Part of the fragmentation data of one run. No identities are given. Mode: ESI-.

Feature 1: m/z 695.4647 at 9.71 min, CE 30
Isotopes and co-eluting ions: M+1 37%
279.2337 100

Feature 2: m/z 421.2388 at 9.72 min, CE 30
185.0212 100

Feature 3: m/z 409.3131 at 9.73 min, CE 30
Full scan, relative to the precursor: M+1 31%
409.3121 100
335.2385 7

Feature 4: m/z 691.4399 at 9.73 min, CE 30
277.2161 100
152.9960 40

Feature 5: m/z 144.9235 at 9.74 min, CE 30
100.9335 100

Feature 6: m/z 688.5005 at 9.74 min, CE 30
282.2500 100
281.2537 59
255.2325 46

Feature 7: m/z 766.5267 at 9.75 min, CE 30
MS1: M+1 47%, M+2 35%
730.5516 100
691.6262 32
533.7315 37

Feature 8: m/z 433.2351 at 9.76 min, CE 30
152.9968 100

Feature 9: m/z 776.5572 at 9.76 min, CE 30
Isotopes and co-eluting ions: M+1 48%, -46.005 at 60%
730.5458 100

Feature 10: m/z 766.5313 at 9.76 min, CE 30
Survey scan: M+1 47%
730.5504 100

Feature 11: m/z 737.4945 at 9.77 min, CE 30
277.2137 100

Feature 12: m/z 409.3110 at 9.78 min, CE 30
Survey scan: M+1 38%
409.3122 100
335.2360 7

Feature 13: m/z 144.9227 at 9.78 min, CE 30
100.9328 100

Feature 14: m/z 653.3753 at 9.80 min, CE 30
653.3751 100

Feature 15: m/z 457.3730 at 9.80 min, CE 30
457.3732 83
420.9289 11
385.3132 100

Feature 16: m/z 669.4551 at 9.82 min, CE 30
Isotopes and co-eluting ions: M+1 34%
530.2841 24
409.2345 54
255.2328 84
152.9963 100

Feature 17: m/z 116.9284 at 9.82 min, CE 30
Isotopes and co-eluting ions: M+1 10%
100.9260 100

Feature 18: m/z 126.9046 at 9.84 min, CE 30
126.9044 100

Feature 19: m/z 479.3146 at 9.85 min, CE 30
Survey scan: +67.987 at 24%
390.5846 4
311.2957 100

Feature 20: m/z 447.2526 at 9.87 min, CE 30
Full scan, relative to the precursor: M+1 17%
279.2325 100

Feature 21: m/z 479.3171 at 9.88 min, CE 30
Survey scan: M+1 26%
311.2956 100
127.9324 4

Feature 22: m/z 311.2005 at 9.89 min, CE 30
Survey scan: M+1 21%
183.0121 11
149.0972 100

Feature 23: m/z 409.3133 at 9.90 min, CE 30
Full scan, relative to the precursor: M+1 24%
409.3119 100
407.1637 6
335.2425 5

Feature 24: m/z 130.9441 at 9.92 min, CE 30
100.9338 100

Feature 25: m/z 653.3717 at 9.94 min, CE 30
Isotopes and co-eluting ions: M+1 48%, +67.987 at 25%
653.3758 100

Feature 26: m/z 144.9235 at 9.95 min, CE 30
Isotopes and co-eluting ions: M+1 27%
100.9327 100

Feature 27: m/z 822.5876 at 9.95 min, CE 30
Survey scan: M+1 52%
786.6088 100

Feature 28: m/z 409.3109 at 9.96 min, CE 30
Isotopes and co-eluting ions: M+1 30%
409.3109 100
335.2380 8

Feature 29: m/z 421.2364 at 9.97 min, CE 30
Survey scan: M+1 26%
110.9857 100

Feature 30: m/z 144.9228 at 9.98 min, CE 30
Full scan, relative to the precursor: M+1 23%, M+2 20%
100.9329 100

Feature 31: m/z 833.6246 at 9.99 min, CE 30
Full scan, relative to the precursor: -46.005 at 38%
787.6161 100
382.3323 20

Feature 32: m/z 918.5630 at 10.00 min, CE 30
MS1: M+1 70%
130.9431 100
100.9324 48

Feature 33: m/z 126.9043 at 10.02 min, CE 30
126.9049 100

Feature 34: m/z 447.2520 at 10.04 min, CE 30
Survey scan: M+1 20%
279.2328 100

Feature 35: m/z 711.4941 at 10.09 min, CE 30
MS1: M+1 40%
283.2650 14
281.2490 45
279.2342 28
277.2165 100

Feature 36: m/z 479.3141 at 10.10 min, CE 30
311.2945 100
194.9406 9

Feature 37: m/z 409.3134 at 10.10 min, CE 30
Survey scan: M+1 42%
409.3112 100
194.4409 4

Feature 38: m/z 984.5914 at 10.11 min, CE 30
659.3489 75
399.1418 93
398.1388 74
277.2175 100

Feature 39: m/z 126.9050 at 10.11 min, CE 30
126.9041 100

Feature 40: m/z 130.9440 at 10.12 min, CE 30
100.9326 100

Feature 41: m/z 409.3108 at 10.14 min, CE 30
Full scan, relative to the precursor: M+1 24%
409.3117 100

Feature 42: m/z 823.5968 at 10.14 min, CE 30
787.6195 100
395.9034 13

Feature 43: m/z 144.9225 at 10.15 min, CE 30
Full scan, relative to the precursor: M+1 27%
100.9327 100

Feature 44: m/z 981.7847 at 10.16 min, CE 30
935.5786 11
675.3614 31
657.3515 43
415.1463 9
397.1361 68
379.1253 36
323.0995 2
305.0889 3
287.0783 4
277.2177 100
259.0818 3
235.0813 4
179.0555 4
125.0244 3

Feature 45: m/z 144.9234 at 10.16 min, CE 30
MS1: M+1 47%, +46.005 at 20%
100.9323 100

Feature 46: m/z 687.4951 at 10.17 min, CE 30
281.2480 100
280.2369 21
255.2335 33

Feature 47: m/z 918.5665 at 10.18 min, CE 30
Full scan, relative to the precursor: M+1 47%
347.6599 14
130.9432 100
100.9327 46

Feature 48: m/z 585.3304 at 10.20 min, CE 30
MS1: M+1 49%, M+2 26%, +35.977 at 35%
159.0843 100

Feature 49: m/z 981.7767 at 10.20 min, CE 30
935.5779 12
675.3604 29
657.3503 50
565.2999 3
415.1487 11
397.1360 71
379.1253 43
323.1010 2
305.0882 4
287.0769 5
277.2175 100
235.0821 8
179.0563 3
161.0448 4
125.0236 3

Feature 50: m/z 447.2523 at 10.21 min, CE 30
279.2340 100

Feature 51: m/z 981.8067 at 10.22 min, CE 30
935.5770 8
675.3619 23
657.3510 42
415.1464 10
397.1359 70
379.1251 46
305.0874 6
287.0754 2
277.2171 100
259.0827 3
235.0831 8
179.0551 3
161.0444 2
125.0247 3

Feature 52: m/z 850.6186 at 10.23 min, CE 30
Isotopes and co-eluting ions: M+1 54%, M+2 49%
850.6160 85
814.6417 100

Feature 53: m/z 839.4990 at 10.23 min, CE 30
839.4993 100
707.0471 7

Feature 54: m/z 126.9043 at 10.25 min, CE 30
126.9052 100

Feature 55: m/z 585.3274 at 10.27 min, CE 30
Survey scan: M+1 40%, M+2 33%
159.6618 12
159.0850 100

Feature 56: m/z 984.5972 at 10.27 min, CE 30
677.3661 23
278.2207 63
277.2172 100

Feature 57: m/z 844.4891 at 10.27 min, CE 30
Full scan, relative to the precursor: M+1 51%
130.9440 100
100.9331 48

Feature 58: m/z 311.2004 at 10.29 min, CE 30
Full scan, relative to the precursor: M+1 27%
184.0196 8
183.0125 29
149.0967 100

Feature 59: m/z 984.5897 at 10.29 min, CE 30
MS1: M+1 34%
397.1340 56
278.2227 79
277.2178 100

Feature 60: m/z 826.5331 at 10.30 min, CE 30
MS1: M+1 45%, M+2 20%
798.8528 100

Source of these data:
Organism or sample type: Ipomoea batatas
Mass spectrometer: Shimadzu LCMS-9030
Preparation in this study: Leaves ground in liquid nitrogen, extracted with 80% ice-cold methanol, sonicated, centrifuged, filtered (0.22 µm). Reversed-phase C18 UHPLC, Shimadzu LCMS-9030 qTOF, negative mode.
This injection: strain: Atacama; extract: 80% methanol; material: leaves; method: reversed-phase C18, negative mode, Shimadzu LCMS-9030 qTOF; sample source: leaves Biological Replication
Study: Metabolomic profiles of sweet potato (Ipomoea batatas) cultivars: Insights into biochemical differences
